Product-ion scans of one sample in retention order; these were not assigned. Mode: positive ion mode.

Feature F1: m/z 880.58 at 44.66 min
146.98:999 159.13:292 489.23:387 510.33:298 578.36:275 603.52:281 605.53:275 627.53:539 697.50:544 697.56:281 698.53:455 699.53:415 701.02:415 749.54:275 752.52:303 810.59:730 870.09:286 877.59:387 878.59:466 878.66:348 880.54:427 880.59:432

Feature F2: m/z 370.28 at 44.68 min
66.50:87 67.75:114 87.08:79 91.05:114 107.08:89 111.12:77 122.10:97 136.11:79 141.08:89 179.92:70 216.91:97 259.24:79 282.28:77 291.25:79 324.26:85 325.28:73 327.25:81 335.22:75 353.24:77 355.26:85 368.44:87 370.28:999

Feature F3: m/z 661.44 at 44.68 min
171.00:110 184.07:135 303.79:161 401.25:151 495.25:135 520.51:107 521.46:126 522.45:145 551.36:104 562.69:126 628.40:170 644.45:117 650.80:120 657.59:120 658.43:123 659.37:126 659.56:139 661.05:129 661.39:126 661.45:630 661.46:999 661.54:135

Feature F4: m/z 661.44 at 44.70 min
162.11:293 165.92:240 178.25:240 247.09:188 295.15:248 299.15:203 311.29:353 321.20:315 365.28:406 439.23:376 462.32:240 494.38:285 495.27:300 496.29:383 521.51:368 552.30:233 584.56:330 620.41:278 657.48:293 661.44:999 661.58:390 661.65:285

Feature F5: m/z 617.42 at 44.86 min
262.25:112 263.26:89 264.28:169 315.96:93 433.29:172 433.32:136 464.24:99 475.42:129 500.06:149 547.30:79 553.45:93 557.40:199 602.60:89 603.62:116 613.89:182 614.42:96 614.88:172 615.15:172 615.36:122 615.44:83 615.61:112 617.42:999

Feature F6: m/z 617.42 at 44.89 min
63.23:26 206.74:57 262.25:92 264.28:211 314.29:158 333.17:106 436.63:198 455.04:185 526.37:57 603.60:119 606.66:158 614.28:75 614.49:110 615.35:123 615.40:211 615.48:114 617.04:92 617.17:119 617.34:110 617.42:999 617.52:97 617.62:202

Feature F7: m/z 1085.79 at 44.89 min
93.33:298 146.97:276 184.07:397 355.80:432 422.32:326 574.38:262 598.49:290 633.98:269 666.60:397 685.41:290 704.59:262 721.35:361 723.44:276 725.55:468 726.55:425 727.57:361 769.61:305 780.54:999 781.55:369 810.63:276 811.58:283 828.58:460

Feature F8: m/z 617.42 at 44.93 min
49.50:165 172.39:113 183.92:146 185.87:121 262.14:146 262.24:252 346.31:95 488.16:132 559.42:102 559.60:146 572.43:121 602.59:110 614.33:172 614.45:124 614.53:110 614.80:139 615.38:146 617.14:135 617.20:168 617.35:146 617.42:999 617.51:132

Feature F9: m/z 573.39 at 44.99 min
137.13:169 184.07:174 275.15:184 398.38:128 409.12:159 433.32:149 435.24:179 447.34:164 463.34:102 516.31:149 533.90:164 538.39:200 562.13:97 565.26:77 570.38:420 570.44:143 571.33:97 571.42:174 573.34:236 573.40:999 573.52:230 573.61:72

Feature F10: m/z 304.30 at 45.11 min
54.08:213 62.40:239 66.32:31 91.06:219 161.33:130 180.09:161 186.75:260 187.12:229 212.24:193 212.92:135 213.02:146 213.12:109 304.25:187 304.30:999

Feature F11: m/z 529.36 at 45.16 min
224.18:107 233.08:80 317.16:100 338.28:135 345.24:103 451.23:123 465.10:167 483.37:147 512.50:123 522.62:60 526.28:267 529.37:999 529.42:211 529.44:275 529.76:60

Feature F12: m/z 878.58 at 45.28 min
146.98:477 184.07:387 469.26:297 470.27:361 605.55:374 628.53:367 668.47:316 677.55:400 699.55:477 700.57:522 751.53:374 751.54:496 752.56:303 809.59:354 810.59:303 810.60:709 811.59:599 811.64:393 815.49:316 875.53:342 876.93:316 878.58:999

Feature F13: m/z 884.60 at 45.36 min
123.58:318 146.99:554 184.07:341 184.10:370 313.27:254 502.48:271 597.49:243 627.52:375 678.55:318 697.50:421 701.57:260 725.57:254 726.56:254 812.52:260 821.65:254 848.50:277 877.54:243 880.58:243 882.59:999 882.60:300 882.71:271 884.61:941

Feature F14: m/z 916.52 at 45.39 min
146.98:999 184.08:538 225.09:438 269.24:343 296.05:408 465.24:296 561.49:278 597.49:686 598.49:313 671.50:526 721.47:479 722.48:290 722.51:367 723.51:544 726.55:355 780.56:620 781.56:449 795.47:367 854.63:307 914.55:290 916.52:307 916.68:301

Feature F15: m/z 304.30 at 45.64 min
81.77:177 91.05:55 155.01:116 174.99:136 191.88:192 212.23:232 231.01:35 274.61:172 280.94:131 302.44:111 304.19:177 304.30:999

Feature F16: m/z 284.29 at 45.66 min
97.85:100 102.08:238 110.09:277 116.10:292 186.18:392 282.28:261 284.29:999 284.33:284 284.39:92

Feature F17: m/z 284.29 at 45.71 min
59.56:155 84.95:164 130.13:151 160.25:26 228.23:108 239.86:26 245.43:112 247.24:177 278.60:121 280.16:138 282.54:224 284.30:999 284.34:146

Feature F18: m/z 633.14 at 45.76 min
146.99:233 194.29:135 225.06:219 264.30:196 450.86:173 532.84:187 552.70:154 559.37:163 561.50:168 561.53:182 562.55:196 563.53:173 602.66:131 616.40:163 617.14:187 630.38:149 630.44:159 631.45:495 633.15:999 633.42:439 633.43:443 633.53:131

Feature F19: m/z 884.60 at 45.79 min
119.90:197 134.12:281 184.07:554 274.06:192 471.34:249 597.46:188 671.49:197 677.54:220 700.52:403 701.54:225 725.54:361 754.51:244 780.55:211 793.51:197 807.57:211 821.50:192 826.63:192 879.57:211 881.59:249 882.60:333 884.59:999 884.68:211

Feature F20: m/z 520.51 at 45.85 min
93.90:143 121.10:133 165.79:209 189.73:168 252.27:168 252.85:270 264.27:999 265.27:357 283.29:214 310.66:71 361.28:265 383.15:240 383.35:112 502.49:178 503.51:138 504.50:117 504.89:71 506.24:127 517.36:102 518.37:296 518.85:163 520.51:520

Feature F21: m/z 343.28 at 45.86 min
93.71:324 98.98:253 125.00:232 141.09:260 176.11:274 177.78:331 184.07:999 184.09:450 185.07:352 211.45:260 222.63:218 224.17:204 228.47:310 239.24:295 256.26:274 260.21:401 264.26:760 265.27:274 293.24:190 340.35:232 343.24:274 343.28:324

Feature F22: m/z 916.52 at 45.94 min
184.08:587 202.77:524 421.36:587 544.52:524 575.51:475 583.47:624 595.47:500 671.49:624 696.49:487 721.45:899 721.52:562 758.60:537 778.50:500 780.56:999 781.55:599 781.57:699 794.45:587 806.52:487 808.62:487 848.70:587 849.55:799 916.51:500

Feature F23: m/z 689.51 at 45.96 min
67.18:109 184.08:550 260.17:173 304.20:119 305.88:177 307.01:102 340.32:105 343.12:102 386.27:95 392.03:109 547.48:129 549.48:109 619.41:166 655.38:139 658.71:109 685.44:109 685.71:119 686.46:102 687.43:126 687.48:105 689.30:146 689.52:999

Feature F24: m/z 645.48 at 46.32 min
111.79:299 164.91:237 188.38:149 264.27:494 266.19:227 371.17:258 421.39:170 498.57:155 512.53:170 610.61:175 628.59:206 629.66:185 633.50:237 642.56:149 642.61:283 643.48:180 643.72:221 645.31:211 645.48:999 645.58:170 645.63:278 645.84:180

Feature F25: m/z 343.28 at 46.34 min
123.11:280 125.00:225 145.02:160 160.03:295 164.15:240 167.73:210 170.05:180 184.07:999 184.12:260 185.08:205 209.21:185 247.25:115 262.33:120 263.81:260 264.26:764 264.80:85 265.28:185 266.32:85 301.32:110 341.27:230 343.22:170 343.27:320

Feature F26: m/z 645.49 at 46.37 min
164.93:92 185.08:95 238.46:109 282.28:100 308.44:109 435.31:89 443.08:81 560.51:100 574.38:106 586.34:78 611.57:70 612.40:114 625.57:89 628.59:253 629.61:95 633.27:89 642.47:81 642.62:89 643.59:92 645.28:70 645.41:75 645.49:999

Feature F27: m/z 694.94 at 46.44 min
108.64:204 146.99:199 184.07:179 457.80:189 460.42:263 551.50:209 560.50:388 562.51:368 608.94:259 644.26:179 653.45:179 655.92:194 674.45:179 691.45:293 691.51:383 691.58:164 692.44:338 692.45:333 694.56:209 694.87:338 694.95:999 695.04:259

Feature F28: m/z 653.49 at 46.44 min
48.91:176 166.57:133 176.13:149 250.71:286 364.31:71 492.33:180 523.42:110 525.43:78 529.43:129 621.36:137 632.58:102 632.65:157 637.67:161 649.45:168 650.42:157 650.94:129 651.93:239 653.50:999

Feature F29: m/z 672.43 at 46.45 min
124.99:322 159.15:432 184.08:226 263.24:290 450.06:245 529.36:219 534.49:245 604.60:284 642.25:226 668.62:258 668.66:200 669.47:245 669.59:380 669.98:258 670.42:219 670.51:200 670.60:271 670.70:290 672.35:232 672.43:999 672.53:219 672.59:200

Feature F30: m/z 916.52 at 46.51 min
146.98:999 147.99:357 188.10:273 260.03:285 296.04:262 383.33:307 560.53:273 597.49:720 598.48:279 627.52:262 649.50:246 666.48:497 717.45:279 780.55:469 781.55:597 806.54:335 848.54:363 898.62:257 913.64:402 914.58:346 914.65:424 916.52:380

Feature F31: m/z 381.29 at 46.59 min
54.86:28 104.01:28 158.10:166 184.07:147 213.29:28 234.63:137 264.65:185 265.26:170 351.41:156 364.30:128 365.36:185 379.25:407 381.29:999 381.34:142

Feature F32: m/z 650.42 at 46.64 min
61.73:219 150.83:210 164.92:223 185.91:206 232.91:228 264.27:162 265.28:149 323.20:153 403.29:241 511.29:193 539.15:158 581.45:149 628.58:180 629.62:206 646.49:276 647.42:412 647.50:153 647.95:166 648.43:241 648.47:197 650.42:999 650.55:158

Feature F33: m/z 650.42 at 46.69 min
120.96:98 164.92:100 210.92:92 262.31:125 264.27:122 264.32:100 283.29:122 330.47:92 429.78:106 488.89:117 558.12:92 583.41:109 629.63:133 642.09:106 646.49:117 647.42:133 648.33:100 648.41:266 648.45:128 648.51:190 650.32:119 650.42:999

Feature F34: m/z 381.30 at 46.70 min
59.93:82 184.08:166 185.09:38 198.70:57 199.09:59 202.89:76 214.82:101 220.68:72 224.09:107 281.17:63 292.30:90 312.21:44 319.25:97 379.26:187 381.13:69 381.22:84 381.30:999 381.50:38

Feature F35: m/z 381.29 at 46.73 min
55.69:61 104.84:41 119.34:56 146.77:58 163.05:74 233.67:50 235.89:53 255.33:78 276.23:75 279.13:69 297.25:99 311.12:50 319.79:49 328.60:64 330.50:53 362.57:42 376.30:49 379.26:194 379.35:50 381.11:66 381.25:58 381.30:999

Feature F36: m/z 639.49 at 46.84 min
165.04:199 226.96:269 287.01:269 298.16:269 313.28:269 325.17:211 379.25:224 421.69:250 434.99:250 507.13:199 531.78:237 582.37:205 583.56:218 597.52:256 601.34:263 606.41:288 636.40:256 636.45:237 636.89:295 637.46:192 639.40:589 639.50:999

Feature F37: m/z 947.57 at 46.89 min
91.65:314 146.98:662 296.05:285 304.88:325 423.96:285 443.24:314 601.57:296 623.52:354 624.50:366 627.55:587 666.49:500 725.54:320 725.57:337 751.53:999 752.53:331 806.57:320 807.59:296 808.58:354 810.60:773 811.62:563 878.57:500 944.55:436

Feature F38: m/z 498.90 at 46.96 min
58.73:215 78.02:182 90.98:196 154.79:201 158.96:397 186.70:225 192.01:96 206.58:115 226.95:999 227.96:253 229.19:86 294.95:143 362.93:378 363.95:277 371.15:134 434.24:139 441.69:129 460.36:182 477.80:182 496.26:134 496.31:225 497.37:335

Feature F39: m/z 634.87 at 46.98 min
133.92:227 158.96:647 159.96:290 201.16:233 226.95:999 226.98:227 229.96:244 362.92:494 425.88:221 430.76:272 430.90:340 467.02:238 498.09:227 498.90:449 503.17:318 566.57:250 566.90:250 568.25:267 605.34:204 631.33:204 631.42:284 634.54:221

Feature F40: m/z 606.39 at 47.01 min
106.30:318 184.06:377 200.95:333 226.96:644 265.97:318 300.90:340 362.92:659 401.92:451 413.98:303 502.54:296 520.53:348 536.17:422 543.28:444 544.23:311 545.27:392 603.27:792 603.39:503 604.35:311 604.43:348 604.53:370 606.39:999 606.78:303

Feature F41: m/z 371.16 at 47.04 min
116.13:33 156.50:239 172.30:33 215.18:233 369.27:316 369.35:261 371.15:999

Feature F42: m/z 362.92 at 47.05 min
51.65:114 68.34:135 85.45:63 93.56:96 116.96:99 139.80:120 158.96:575 159.97:111 160.17:114 160.54:39 166.55:78 226.95:999 227.03:48 227.61:72 227.95:117 243.35:51 243.98:57 284.29:90 294.94:117 361.23:126 363.26:117 363.31:102

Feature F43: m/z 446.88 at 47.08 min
66.78:311 120.43:215 158.96:414 226.94:659 242.92:326 278.68:44 284.10:252 330.25:303 378.89:207 381.29:999 381.34:370 382.36:104 444.30:348 444.80:370 445.29:96

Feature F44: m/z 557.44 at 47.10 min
144.93:203 198.97:248 226.95:212 250.79:212 290.34:150 362.94:159 438.42:172 445.78:150 455.19:217 473.30:234 473.36:177 490.11:172 501.29:150 501.83:190 526.36:199 531.28:150 555.85:261 557.07:164 557.28:177 557.42:999 557.54:155 557.67:150

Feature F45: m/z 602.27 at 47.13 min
158.96:256 164.98:275 191.01:306 226.95:287 264.27:443 303.66:268 329.23:225 377.19:337 380.89:325 400.90:306 411.13:218 520.49:256 542.25:999 543.25:281 543.28:237 561.51:200 562.35:200 590.83:262 599.36:218 600.20:281 602.28:487 602.46:437

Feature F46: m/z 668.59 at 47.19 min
48.01:190 50.31:256 98.77:184 146.98:302 169.49:184 226.95:979 242.92:210 258.90:225 406.29:230 487.36:236 497.30:205 516.36:210 532.26:230 542.25:343 582.38:292 602.28:323 602.35:277 603.27:323 604.27:364 638.84:205 668.50:256 668.60:999

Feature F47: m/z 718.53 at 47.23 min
65.70:225 97.10:215 112.45:215 120.97:215 146.98:234 164.92:490 165.17:238 166.92:238 184.07:999 185.08:330 226.95:316 242.92:234 300.89:247 302.90:225 430.92:289 577.51:440 624.56:238 647.24:325 647.30:257 690.97:234 718.53:252 718.60:280

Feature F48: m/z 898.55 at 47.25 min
146.98:911 280.06:486 624.56:486 627.53:999 647.51:610 648.50:663 726.56:778 762.52:504 769.50:654 780.55:513 780.56:769 781.55:619 806.58:530 807.57:769 810.60:645 827.59:548 830.56:495 833.62:601 874.55:513 878.59:504 896.54:530 898.57:822

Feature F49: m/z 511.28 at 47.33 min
47.10:245 62.26:251 108.92:240 109.12:245 110.54:234 118.25:166 134.10:371 142.94:999 144.93:200 171.06:194 203.92:205 242.93:251 354.24:211 361.21:171 367.30:245 469.31:228 487.08:223 509.27:166 509.37:211 511.28:325 511.36:251 511.39:280

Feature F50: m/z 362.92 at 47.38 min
124.99:179 130.29:33 147.54:190 158.96:452 159.52:78 225.02:251 226.95:999 228.45:73 275.20:162 361.34:151 363.25:184 363.28:167

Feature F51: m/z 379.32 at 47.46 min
47.70:207 91.78:131 99.95:207 137.09:172 170.80:30 183.97:101 229.29:30 238.18:182 242.93:172 243.95:146 244.92:177 271.17:207 313.36:217 319.87:96 333.30:202 339.16:237 366.20:166 377.23:318 377.30:500 379.17:303 379.32:999 379.36:212

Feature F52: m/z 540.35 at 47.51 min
96.08:337 111.06:247 135.12:337 154.32:265 226.95:229 252.27:295 253.29:325 264.27:445 264.30:361 265.28:319 265.95:391 282.28:277 283.28:283 329.30:265 367.48:283 495.61:289 503.57:313 518.74:229 520.50:632 521.49:235 540.28:247 540.35:999

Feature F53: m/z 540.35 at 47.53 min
82.03:162 129.99:198 141.08:176 184.07:162 226.95:152 244.71:145 264.27:501 264.99:162 265.27:184 270.98:159 282.28:162 403.12:176 407.30:166 473.21:141 473.29:191 480.88:162 504.95:141 520.50:350 521.52:233 533.22:166 537.38:152 540.36:999

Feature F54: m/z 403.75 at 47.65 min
136.93:337 171.12:236 211.55:252 301.16:352 303.18:329 311.19:341 320.88:352 343.19:999 350.87:252 357.76:275 360.36:244 361.20:283 372.26:240 376.38:302 380.77:248 385.28:248 386.29:248 389.11:240 389.77:383 394.27:414 397.14:248 403.75:275

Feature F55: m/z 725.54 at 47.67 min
100.07:222 105.07:234 146.98:207 184.07:749 186.07:300 232.17:199 239.57:230 279.27:211 361.27:531 362.28:254 378.74:199 414.59:250 516.32:199 542.49:246 543.48:242 543.65:211 616.00:215 635.00:238 666.48:659 722.37:211 722.91:203 725.56:999

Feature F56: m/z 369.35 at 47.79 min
80.85:376 135.11:370 138.53:397 162.95:739 192.89:404 193.04:417 207.91:356 214.10:410 224.05:356 232.04:424 239.22:527 259.24:383 261.65:363 268.82:363 291.90:356 292.88:397 320.61:445 322.88:356 323.87:376 359.92:397 362.37:370 369.35:999

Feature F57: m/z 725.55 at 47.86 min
138.96:369 146.98:602 184.07:545 284.35:369 361.27:999 380.01:376 471.82:489 484.28:432 503.40:376 525.66:397 542.49:978 543.49:652 610.42:369 631.86:383 639.71:383 653.72:411 666.48:567 682.74:390 688.93:376 721.58:503 725.55:786 725.65:588

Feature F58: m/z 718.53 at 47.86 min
109.11:311 184.07:999 185.07:548 254.29:274 370.71:299 478.98:360 568.42:341 574.53:353 575.51:652 577.52:816 578.54:341 578.66:286 605.56:335 624.24:299 628.82:402 656.71:323 666.26:366 674.27:299 679.08:323 686.24:268 696.08:317 704.19:299

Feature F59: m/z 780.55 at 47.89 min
61.31:364 118.97:271 138.05:327 146.98:259 164.66:278 184.07:999 313.27:265 439.21:271 478.26:321 578.50:265 599.51:339 600.48:271 628.53:469 690.34:358 691.03:364 713.08:314 734.33:321 735.54:339 740.37:265 749.58:364 774.38:284 780.55:765

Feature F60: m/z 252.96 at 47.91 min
63.60:299 64.32:369 67.82:271 151.44:342 164.77:310 182.94:320 183.92:288 185.93:282 198.93:999 213.42:380 216.94:478 217.43:282 219.41:277 219.45:288 224.43:299 226.94:331 231.39:299 232.19:337 234.95:896 236.95:288 239.93:331 252.96:451

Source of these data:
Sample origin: Mus musculus
Mass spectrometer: maXis
Material: intestine
Project: Autism MIA mouse model 20140808
MassIVE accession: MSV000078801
